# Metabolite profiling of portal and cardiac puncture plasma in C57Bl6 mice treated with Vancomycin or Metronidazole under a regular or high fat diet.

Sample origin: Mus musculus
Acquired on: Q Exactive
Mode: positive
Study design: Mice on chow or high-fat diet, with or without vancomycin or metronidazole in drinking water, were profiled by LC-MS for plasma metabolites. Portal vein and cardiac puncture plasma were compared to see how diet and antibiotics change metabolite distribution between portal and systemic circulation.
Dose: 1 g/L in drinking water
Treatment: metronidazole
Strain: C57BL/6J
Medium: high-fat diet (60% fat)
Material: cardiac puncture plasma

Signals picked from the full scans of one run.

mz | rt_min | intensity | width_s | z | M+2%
140.999 | 0.35 | 2.0e6 | 1 | - | -
101.115 | 0.35 | 2.4e5 | 2 | 1 | -
203.051 | 0.35 | 2.0e5 | 1 | - | -
160.022 | 0.35 | 1.8e5 | 2 | - | -
197.200 | 0.35 | 2.6e6 | 2 | 1 | -
184.180 | 0.35 | 3.6e5 | 2 | 1 | -
188.211 | 0.35 | 2.8e5 | 2 | - | -
72.080 | 0.35 | 2.0e5 | 1 | - | -
171.184 | 0.36 | 1.6e6 | 2 | 1 | -
141.138 | 0.36 | 1.4e6 | 2 | 1 | -
240.241 | 0.36 | 1.2e6 | 2 | 1 | -
199.216 | 0.36 | 1.2e6 | 2 | 1 | 9
242.257 | 0.36 | 1.1e6 | 2 | 1 | -
118.122 | 0.36 | 7.0e5 | 2 | 1 | -
117.138 | 0.36 | 6.8e5 | 4 | - | -
111.091 | 0.36 | 6.0e5 | 2 | - | -
212.211 | 0.36 | 4.2e5 | 3 | 1 | -
130.158 | 0.36 | 4.1e5 | 2 | - | -
87.091 | 0.36 | 3.8e5 | 2 | - | -
157.169 | 0.36 | 3.8e5 | 1 | 1 | -
118.064 | 0.36 | 3.7e5 | 4 | 1 | -
186.195 | 0.36 | 3.6e5 | 3 | 1 | -
216.242 | 0.36 | 3.3e5 | 2 | - | -
88.075 | 0.36 | 3.0e5 | 3 | - | -
156.149 | 0.36 | 3.0e5 | 2 | - | -
212.073 | 0.36 | 2.9e5 | 3 | 1 | 37
187.216 | 0.36 | 2.8e5 | 2 | - | -
116.106 | 0.36 | 2.6e5 | 7 | - | -
187.179 | 0.36 | 2.2e5 | 3 | - | -
146.153 | 0.36 | 2.2e5 | 2 | - | -
244.273 | 0.36 | 2.1e5 | 1 | - | -
104.106 | 0.36 | 2.1e5 | 1 | - | -
101.119 | 0.36 | 2.9e5 | 3 | - | -
328.230 | 0.36 | 2.1e5 | 5 | 1 | -
144.137 | 0.37 | 1.4e6 | 5 | 1 | -
163.132 | 0.37 | 8.9e5 | 3 | 1 | -
284.204 | 0.37 | 6.2e5 | 6 | 1 | -
103.130 | 0.38 | 2.7e6 | 2 | - | -
240.179 | 0.38 | 1.2e6 | 14 | - | -
114.091 | 0.38 | 2.5e5 | 12 | - | -
135.101 | 0.39 | 3.9e5 | 65 | - | -
100.111 | 0.39 | 1.1e6 | 2 | - | -
100.075 | 0.39 | 2.3e5 | 6 | - | -
144.981 | 0.40 | 1.0e6 | 10 | 1 | 44
163.132 | 0.41 | 9.1e5 | 11 | - | -
79.021 | 0.41 | 6.0e5 | 1 | - | -
196.153 | 0.41 | 5.9e5 | 28 | - | -
103.131 | 0.42 | 9.0e5 | 1 | - | -
79.021 | 0.43 | 6.6e5 | 3 | - | -
79.021 | 0.47 | 6.7e5 | 1 | - | -
86.096 | 0.47 | 3.3e5 | 3 | - | -
128.143 | 0.47 | 6.5e5 | 3 | - | -
100.111 | 0.48 | 4.1e5 | 4 | - | -
186.980 | 0.50 | 2.5e5 | 67 | - | -
296.043 | 0.51 | 6.0e5 | 20 | - | -
140.106 | 0.51 | 2.0e5 | 11 | - | -
79.021 | 0.53 | 7.6e5 | 5 | - | -
144.981 | 0.54 | 5.4e5 | 26 | - | -
146.979 | 0.54 | 3.2e5 | 27 | - | -
100.075 | 0.56 | 2.3e5 | 21 | - | -
79.021 | 0.57 | 7.5e5 | 1 | - | -
163.132 | 0.59 | 8.3e5 | 2 | - | -
79.021 | 0.59 | 7.8e5 | 3 | - | -
171.148 | 0.61 | 5.6e5 | 3 | - | -
75.099 | 0.63 | 2.1e5 | 1 | - | -
111.020 | 0.66 | 1.8e5 | 24 | - | -
171.148 | 0.69 | 5.4e5 | 4 | - | -
171.148 | 0.71 | 5.4e5 | 1 | - | -
74.096 | 0.72 | 2.5e6 | 2 | - | -
79.021 | 0.72 | 8.4e5 | 9 | - | -
163.132 | 0.75 | 8.3e5 | 3 | - | -
83.060 | 0.75 | 1.9e5 | 32 | - | -
184.984 | 0.76 | 6.2e5 | 69 | - | -
163.132 | 0.77 | 8.3e5 | 7 | - | -
114.091 | 0.77 | 2.4e5 | 16 | - | -
140.106 | 0.77 | 2.1e5 | 16 | - | -
74.096 | 0.78 | 1.9e6 | 4 | - | -
79.021 | 0.81 | 7.9e5 | 1 | - | -
171.148 | 0.81 | 5.7e5 | 5 | - | -
79.021 | 0.82 | 8.3e5 | 5 | - | -
74.096 | 0.83 | 1.3e6 | 2 | - | -
171.148 | 0.87 | 5.6e5 | 2 | - | -
74.096 | 0.87 | 1.2e6 | 3 | - | -
114.091 | 0.87 | 2.3e5 | 3 | - | -
114.091 | 0.89 | 2.2e5 | 3 | - | -
226.011 | 0.91 | 1.8e5 | 62 | - | -
163.132 | 0.91 | 8.7e5 | 8 | - | -
74.096 | 0.92 | 9.7e5 | 3 | - | -
102.127 | 0.93 | 2.5e5 | 30 | - | -
223.987 | 0.93 | 4.2e5 | 56 | - | -
79.021 | 0.94 | 8.0e5 | 3 | - | -
171.148 | 0.94 | 5.9e5 | 4 | - | -
173.077 | 0.94 | 3.6e5 | 20 | - | -
114.091 | 0.96 | 2.3e5 | 2 | - | -
194.065 | 0.97 | 3.6e5 | 6 | - | -
100.075 | 0.97 | 2.2e5 | 31 | - | -
171.148 | 0.98 | 5.7e5 | 5 | - | -
79.021 | 0.98 | 7.8e5 | 29 | - | -
177.038 | 0.99 | 4.7e5 | 6 | 1 | -
111.020 | 1.00 | 2.2e5 | 24 | - | -
134.059 | 1.03 | 4.8e5 | 2 | - | -
211.111 | 1.03 | 4.0e5 | 6 | 1 | -
134.059 | 1.05 | 5.1e5 | 2 | 1 | -
250.036 | 1.06 | 2.6e6 | 7 | 1 | 4
254.992 | 1.06 | 2.6e5 | 7 | 1 | -
140.106 | 1.08 | 2.3e5 | 11 | - | -
250.986 | 1.08 | 1.4e6 | 16 | - | -
151.096 | 1.09 | 1.9e6 | 48 | - | -
171.148 | 1.09 | 6.0e5 | 5 | - | -
168.122 | 1.09 | 4.6e5 | 43 | - | -
369.349 | 1.10 | 1.2e6 | 6 | - | -
370.352 | 1.11 | 3.4e5 | 6 | - | -
163.132 | 1.12 | 8.4e5 | 10 | - | -
364.339 | 1.18 | 3.3e5 | 4 | 1 | -
444.296 | 1.18 | 2.4e5 | 5 | 1 | -
416.264 | 1.18 | 2.1e5 | 5 | - | -
336.308 | 1.18 | 1.8e5 | 5 | 1 | -
473.954 | 1.18 | 2.6e5 | 4 | - | -
241.002 | 1.20 | 6.9e5 | 6 | - | -
296.043 | 1.20 | 3.4e5 | 12 | 1 | -
519.012 | 1.20 | 1.9e5 | 3 | - | -
130.060 | 1.21 | 5.2e5 | 40 | - | -
196.125 | 1.23 | 2.3e5 | 68 | - | -
132.530 | 1.23 | 1.8e5 | 1 | - | -
144.981 | 1.25 | 2.7e5 | 9 | - | -
130.060 | 1.26 | 5.6e5 | 2 | - | -
114.091 | 1.26 | 2.5e5 | 22 | - | -
146.979 | 1.26 | 1.8e5 | 9 | - | -
163.132 | 1.28 | 8.1e5 | 9 | - | -
195.122 | 1.29 | 2.7e6 | 71 | - | -
171.148 | 1.29 | 5.9e5 | 12 | 1 | -
212.148 | 1.29 | 2.2e5 | 66 | - | -
488.322 | 1.29 | 1.7e5 | 5 | - | -
130.060 | 1.29 | 5.8e5 | 5 | 1 | 3
85.039 | 1.30 | 2.5e5 | 47 | - | -
173.077 | 1.30 | 2.3e5 | 8 | 1 | -
140.106 | 1.32 | 2.3e5 | 16 | - | -
217.103 | 1.35 | 2.2e5 | 8 | - | -
171.148 | 1.35 | 4.8e5 | 2 | - | -
163.132 | 1.36 | 7.2e5 | 4 | - | -
308.889 | 1.37 | 1.9e5 | 7 | - | -
114.986 | 1.38 | 6.0e5 | 7 | - | -
310.887 | 1.38 | 5.7e5 | 7 | - | -
312.885 | 1.38 | 5.6e5 | 7 | - | -
116.984 | 1.38 | 5.6e5 | 6 | - | -
508.788 | 1.38 | 3.0e5 | 7 | - | -
314.883 | 1.38 | 1.8e5 | 6 | - | -
506.790 | 1.38 | 2.9e5 | 7 | - | -
344.225 | 1.38 | 1.8e5 | 74 | - | -
163.132 | 1.41 | 7.7e5 | 2 | - | -
130.060 | 1.41 | 4.7e5 | 5 | - | -
171.148 | 1.42 | 5.1e5 | 2 | - | -
300.199 | 1.42 | 3.9e5 | 74 | - | -
283.173 | 1.42 | 1.8e5 | 75 | - | -
256.174 | 1.43 | 4.2e5 | 71 | - | -
239.147 | 1.43 | 9.2e5 | 73 | - | -
369.368 | 1.49 | 1.9e5 | 2 | - | -
76.732 | 1.49 | 3.1e5 | 2 | - | -
79.400 | 1.49 | 2.1e5 | 5 | - | -
697.589 | 1.49 | 2.0e5 | 5 | - | -
688.596 | 1.50 | 4.4e5 | 6 | 1 | -
693.622 | 1.50 | 3.9e5 | 7 | - | -
219.209 | 1.50 | 3.1e5 | 6 | - | -
189.163 | 1.50 | 2.2e5 | 6 | - | -
257.225 | 1.50 | 2.2e5 | 6 | 1 | -
319.224 | 1.51 | 1.0e6 | 5 | 1 | -
696.588 | 1.51 | 3.4e5 | 5 | - | -
706.607 | 1.51 | 2.3e5 | 6 | 1 | 22
295.224 | 1.51 | 1.2e6 | 6 | 1 | -
383.328 | 1.51 | 8.1e5 | 14 | 1 | -
161.132 | 1.51 | 6.5e5 | 6 | 1 | -
76.733 | 1.51 | 5.8e5 | 4 | - | -
243.209 | 1.51 | 4.6e5 | 6 | 1 | -
293.209 | 1.51 | 4.2e5 | 5 | - | -
277.214 | 1.51 | 4.2e5 | 7 | 1 | -
147.116 | 1.51 | 4.0e5 | 7 | - | -
663.566 | 1.51 | 3.7e5 | 6 | 1 | 16
311.219 | 1.51 | 3.6e5 | 6 | - | -
149.132 | 1.51 | 3.3e5 | 6 | 1 | -
76.732 | 1.51 | 3.2e5 | 4 | - | -
121.100 | 1.51 | 3.2e5 | 6 | 1 | -
301.214 | 1.51 | 2.2e5 | 6 | - | -
203.178 | 1.51 | 2.1e5 | 7 | - | -
664.597 | 1.51 | 1.8e5 | 6 | - | -
135.116 | 1.52 | 4.5e5 | 6 | 1 | -
687.565 | 1.52 | 3.3e5 | 5 | 1 | 17
736.581 | 1.52 | 2.9e5 | 6 | 1 | -
279.193 | 1.52 | 2.9e5 | 6 | 1 | -
768.570 | 1.52 | 2.6e5 | 6 | 1 | 29
666.613 | 1.52 | 1.3e6 | 7 | 1 | 14
367.333 | 1.52 | 1.2e6 | 7 | 1 | 38
175.147 | 1.52 | 5.1e5 | 6 | - | -
684.197 | 1.52 | 2.8e5 | 4 | 1 | 44
76.845 | 1.52 | 2.7e5 | 5 | - | -
673.585 | 1.52 | 2.4e5 | 6 | 1 | -
305.245 | 1.52 | 2.0e5 | 6 | 1 | -
544.454 | 1.52 | 1.8e5 | 5 | - | -
532.436 | 1.53 | 1.0e6 | 4 | 1 | 6
515.410 | 1.53 | 4.2e5 | 5 | - | -
708.505 | 1.53 | 3.1e5 | 4 | 1 | -
